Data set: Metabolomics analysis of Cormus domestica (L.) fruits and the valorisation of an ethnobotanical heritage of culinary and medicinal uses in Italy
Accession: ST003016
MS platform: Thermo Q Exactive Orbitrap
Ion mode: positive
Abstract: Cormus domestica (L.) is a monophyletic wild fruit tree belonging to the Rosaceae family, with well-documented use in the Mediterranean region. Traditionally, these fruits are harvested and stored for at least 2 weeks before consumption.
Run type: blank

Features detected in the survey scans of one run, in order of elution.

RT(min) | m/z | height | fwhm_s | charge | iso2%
13.24 | 214.989 | 1.9e6 | 3 | - | -
13.24 | 130.923 | 1.8e6 | 4 | - | -
13.24 | 132.920 | 1.6e6 | 4 | - | -
13.24 | 173.947 | 1.2e6 | 5 | - | -
13.24 | 149.019 | 1.1e6 | 8 | - | -
13.24 | 238.956 | 7.8e5 | 3 | - | -
13.24 | 168.942 | 7.2e5 | 4 | - | -
13.24 | 139.924 | 5.3e5 | 4 | - | -
13.24 | 133.976 | 5.2e5 | 3 | - | -
13.24 | 141.921 | 5.2e5 | 4 | - | -
13.24 | 175.946 | 3.7e5 | 4 | - | -
13.24 | 239.962 | 3.4e5 | 2 | - | -
13.24 | 142.962 | 3.3e5 | 4 | - | -
13.24 | 242.952 | 3.1e5 | 2 | - | -
13.24 | 284.876 | 3.1e5 | 2 | - | -
13.24 | 360.895 | 2.6e5 | 2 | - | -
13.24 | 106.957 | 2.6e5 | 2 | - | -
13.24 | 166.002 | 1.4e6 | 3 | - | -
13.24 | 247.016 | 7.3e5 | 2 | - | -
13.24 | 315.875 | 5.2e5 | 3 | - | -
13.24 | 259.882 | 3.9e5 | 1 | - | -
13.24 | 282.879 | 3.1e5 | 2 | - | -
13.24 | 153.958 | 2.9e5 | 2 | - | -
13.24 | 107.967 | 2.9e5 | 2 | - | -
13.25 | 156.954 | 1.5e6 | 3 | - | -
13.25 | 161.950 | 1.4e6 | 2 | - | -
13.25 | 163.956 | 1.1e6 | 3 | - | -
13.25 | 138.983 | 8.3e5 | 6 | - | -
13.25 | 163.948 | 7.6e5 | 2 | - | -
13.25 | 230.962 | 5.6e5 | 2 | - | -
13.25 | 237.956 | 5.3e5 | 1 | - | -
13.25 | 80.948 | 5.2e5 | 2 | - | -
13.25 | 122.929 | 4.8e5 | 3 | - | -
13.25 | 291.908 | 3.1e5 | 2 | - | -
13.25 | 319.870 | 4.1e5 | 3 | - | -
13.25 | 188.969 | 3.8e5 | 1 | - | -
13.25 | 165.953 | 3.6e5 | 2 | - | -
13.25 | 314.875 | 3.6e5 | 3 | - | -
13.25 | 171.009 | 3.3e5 | 2 | - | -
13.25 | 125.980 | 3.1e5 | 8 | - | -
13.26 | 233.147 | 1.0e6 | 3 | - | -
13.26 | 369.924 | 6.3e5 | 3 | - | -
13.26 | 317.872 | 5.4e5 | 3 | - | -
13.26 | 247.162 | 4.0e5 | 3 | - | -
13.26 | 395.888 | 3.4e5 | 2 | - | -
13.26 | 371.922 | 2.8e5 | 2 | - | -
13.26 | 393.890 | 2.7e5 | 2 | - | -
13.27 | 154.976 | 1.3e6 | 6 | - | -
13.27 | 160.181 | 5.7e5 | 3 | - | -
13.27 | 325.903 | 1.4e6 | 6 | - | -
13.27 | 176.025 | 1.3e6 | 8 | - | -
13.27 | 165.985 | 1.2e6 | 21 | - | -
13.27 | 197.010 | 9.3e5 | 17 | - | -
13.27 | 247.880 | 8.2e5 | 5 | - | -
13.27 | 301.937 | 7.8e5 | 4 | - | -
13.27 | 190.004 | 7.4e5 | 11 | - | -
13.27 | 122.961 | 7.4e5 | 7 | - | -
13.27 | 199.974 | 7.2e5 | 6 | - | -
13.27 | 124.959 | 3.3e5 | 7 | - | -
13.27 | 299.871 | 3.1e5 | 5 | - | -
13.27 | 201.972 | 3.1e5 | 6 | - | -
13.27 | 113.977 | 2.8e5 | 10 | - | -
13.27 | 231.047 | 2.5e5 | 15 | - | -
13.28 | 130.963 | 1.8e6 | 23 | - | -
13.28 | 182.978 | 1.8e6 | 8 | - | -
13.28 | 310.924 | 1.5e6 | 4 | - | -
13.28 | 295.875 | 1.5e6 | 4 | - | -
13.28 | 327.901 | 1.2e6 | 4 | - | -
13.28 | 237.884 | 8.7e5 | 6 | - | -
13.28 | 161.914 | 8.6e5 | 10 | - | -
13.28 | 280.897 | 7.6e5 | 4 | - | -
13.28 | 278.898 | 6.6e5 | 5 | - | -
13.28 | 163.912 | 3.9e5 | 12 | - | -
13.28 | 320.905 | 3.5e5 | 5 | - | -
13.28 | 290.878 | 2.6e5 | 6 | - | -
13.28 | 193.008 | 2.5e5 | 7 | - | -
13.28 | 160.982 | 2.5e5 | 8 | - | -
13.28 | 332.895 | 2.5e5 | 1 | - | -
13.28 | 271.909 | 1.9e6 | 7 | - | -
13.28 | 312.923 | 1.5e6 | 4 | - | -
13.28 | 297.873 | 8.7e5 | 7 | - | -
13.28 | 266.925 | 8.6e5 | 5 | - | -
13.28 | 249.878 | 8.0e5 | 4 | - | -
13.28 | 133.959 | 6.3e5 | 23 | - | -
13.28 | 298.907 | 6.3e5 | 5 | - | -
13.28 | 156.974 | 5.9e5 | 6 | - | -
13.28 | 161.001 | 4.8e5 | 16 | - | -
13.28 | 268.923 | 4.4e5 | 4 | - | -
13.28 | 239.882 | 4.0e5 | 7 | - | -
13.28 | 259.953 | 3.3e5 | 5 | - | -
13.28 | 289.988 | 2.5e5 | 6 | - | -
13.29 | 129.983 | 8.3e5 | 6 | - | -
13.29 | 111.982 | 4.8e5 | 11 | - | -
13.29 | 324.904 | 3.2e5 | 5 | - | -
13.29 | 293.877 | 1.5e6 | 6 | - | -
13.29 | 156.042 | 1.3e6 | 11 | - | -
13.29 | 246.876 | 4.4e5 | 6 | - | -
13.29 | 253.933 | 3.2e5 | 6 | - | -
13.30 | 159.962 | 9.7e5 | 22 | - | -
13.30 | 120.994 | 7.0e5 | 13 | - | -
13.30 | 107.028 | 6.6e5 | 16 | - | -
13.30 | 296.909 | 6.6e5 | 5 | - | -
13.30 | 287.990 | 5.1e5 | 10 | - | -
13.30 | 292.878 | 5.0e5 | 5 | - | -
13.30 | 162.009 | 4.2e5 | 11 | - | -
13.30 | 254.907 | 2.9e5 | 5 | - | -
13.30 | 244.878 | 1.1e6 | 6 | - | -
13.30 | 86.953 | 8.9e5 | 27 | - | -
13.30 | 100.932 | 7.5e5 | 29 | - | -
13.30 | 145.985 | 5.9e5 | 10 | - | -
13.30 | 252.909 | 5.4e5 | 6 | - | -
13.30 | 224.914 | 3.3e5 | 5 | - | -
13.30 | 187.057 | 3.2e5 | 11 | - | -
13.31 | 140.068 | 2.1e6 | 13 | - | -
13.31 | 105.954 | 1.4e6 | 10 | - | -
13.31 | 88.968 | 9.9e5 | 26 | - | -
13.31 | 219.026 | 8.5e5 | 10 | - | -
13.31 | 255.895 | 3.8e5 | 6 | - | -
13.31 | 130.979 | 3.1e5 | 12 | - | -
13.31 | 217.068 | 3.0e5 | 11 | - | -
13.31 | 206.987 | 2.6e5 | 12 | - | -
13.31 | 287.948 | 2.4e5 | 4 | - | -
13.31 | 150.951 | 1.4e6 | 12 | - | -
13.31 | 145.026 | 2.5e5 | 4 | - | -
13.32 | 242.880 | 1.0e6 | 6 | - | -
13.32 | 171.943 | 7.4e5 | 5 | - | -
13.32 | 302.922 | 5.0e5 | 11 | - | -
13.32 | 171.993 | 3.6e5 | 7 | - | -
13.32 | 161.998 | 2.9e5 | 10 | - | -
13.32 | 173.991 | 2.5e5 | 6 | - | -
13.32 | 157.963 | 2.2e6 | 21 | - | -
13.32 | 278.888 | 2.8e5 | 7 | - | -
13.33 | 126.042 | 2.7e5 | 15 | - | -
13.33 | 115.039 | 5.4e5 | 6 | - | -
13.34 | 87.960 | 2.7e5 | 24 | - | -
13.34 | 295.927 | 2.8e5 | 10 | - | -
13.35 | 174.988 | 5.5e5 | 2 | - | -
13.36 | 182.023 | 1.5e6 | 11 | - | -
13.36 | 115.039 | 6.9e5 | 3 | - | -
13.36 | 304.920 | 2.8e5 | 7 | - | -
13.37 | 144.102 | 3.0e5 | 31 | - | -
13.37 | 151.011 | 2.9e5 | 12 | - | -
13.37 | 181.002 | 2.7e5 | 28 | - | -
13.38 | 177.992 | 4.8e5 | 22 | - | -
13.39 | 283.999 | 3.4e5 | 15 | - | -
13.39 | 279.948 | 3.3e5 | 12 | - | -
13.39 | 119.987 | 1.2e6 | 18 | - | -
13.39 | 282.997 | 4.1e5 | 17 | - | -
13.39 | 280.911 | 2.5e5 | 23 | - | -
13.39 | 128.964 | 2.5e5 | 17 | - | -
13.40 | 175.988 | 2.0e6 | 24 | - | -
13.40 | 252.974 | 1.2e6 | 60 | - | -
13.40 | 164.977 | 7.5e5 | 31 | - | -
13.41 | 149.997 | 1.3e6 | 18 | - | -
13.41 | 250.971 | 5.8e5 | 53 | - | -
13.41 | 251.973 | 5.0e5 | 59 | - | -
13.41 | 194.007 | 6.8e5 | 16 | - | -
13.41 | 280.995 | 6.5e5 | 22 | - | -
13.41 | 174.988 | 4.2e5 | 14 | - | -
13.41 | 294.920 | 3.2e5 | 11 | - | -
13.42 | 115.039 | 7.9e5 | 2 | - | -
13.42 | 285.000 | 7.5e5 | 15 | - | -
13.42 | 281.911 | 2.5e5 | 17 | - | -
13.44 | 168.008 | 8.3e5 | 20 | - | -
13.45 | 169.990 | 2.6e5 | 17 | - | -
13.46 | 145.990 | 1.7e6 | 38 | - | -
13.46 | 272.917 | 3.5e5 | 18 | - | -
13.47 | 171.033 | 2.2e6 | 27 | - | -
13.47 | 174.032 | 8.3e5 | 24 | - | -
13.47 | 165.981 | 2.6e5 | 28 | - | -
13.47 | 117.971 | 3.0e5 | 35 | - | -
13.48 | 191.972 | 1.6e6 | 38 | - | -
13.48 | 173.961 | 4.2e5 | 23 | - | -
13.48 | 179.992 | 2.6e5 | 34 | - | -
13.48 | 172.032 | 2.1e6 | 26 | 1 | 79
13.48 | 161.981 | 1.8e6 | 33 | - | -
13.48 | 175.025 | 1.5e6 | 25 | - | -
13.48 | 184.989 | 9.5e5 | 37 | - | -
13.48 | 141.002 | 7.5e5 | 46 | - | -
13.51 | 178.964 | 7.1e5 | 41 | - | -
13.51 | 143.999 | 6.0e5 | 2 | - | -
13.52 | 269.247 | 9.3e5 | 41 | - | -
13.52 | 297.279 | 8.0e5 | 44 | 1 | -
13.53 | 241.954 | 2.4e5 | 41 | - | -
13.59 | 133.966 | 3.8e5 | 33 | - | -
13.59 | 122.974 | 1.9e6 | 39 | - | -
13.66 | 90.977 | 1.4e6 | 2 | - | -
13.66 | 226.951 | 1.2e6 | 1 | - | -
13.70 | 162.991 | 1.0e6 | 8 | - | -
13.70 | 186.958 | 2.6e5 | 29 | - | -
13.72 | 299.294 | 1.2e6 | 41 | - | -
13.84 | 161.973 | 3.7e5 | 46 | - | -
14.26 | 148.976 | 8.7e5 | 65 | - | -
14.28 | 125.986 | 1.3e6 | 16 | - | -
14.44 | 125.986 | 1.5e6 | 4 | - | -
14.46 | 125.986 | 1.4e6 | 1 | - | -
14.48 | 125.986 | 1.6e6 | 2 | - | -
14.53 | 125.986 | 1.7e6 | 3 | - | -
14.60 | 125.986 | 1.8e6 | 4 | - | -
14.63 | 148.976 | 7.0e5 | 3 | - | -
14.65 | 125.986 | 1.7e6 | 2 | - | -
14.67 | 148.976 | 7.5e5 | 2 | - | -
14.71 | 125.986 | 1.9e6 | 4 | - | -
14.71 | 148.976 | 7.8e5 | 5 | - | -
14.77 | 125.986 | 1.8e6 | 2 | - | -
14.78 | 148.976 | 6.9e5 | 2 | - | -
14.82 | 125.986 | 1.9e6 | 5 | - | -
14.83 | 148.976 | 6.5e5 | 5 | - | -
14.96 | 125.986 | 2.0e6 | 2 | - | -
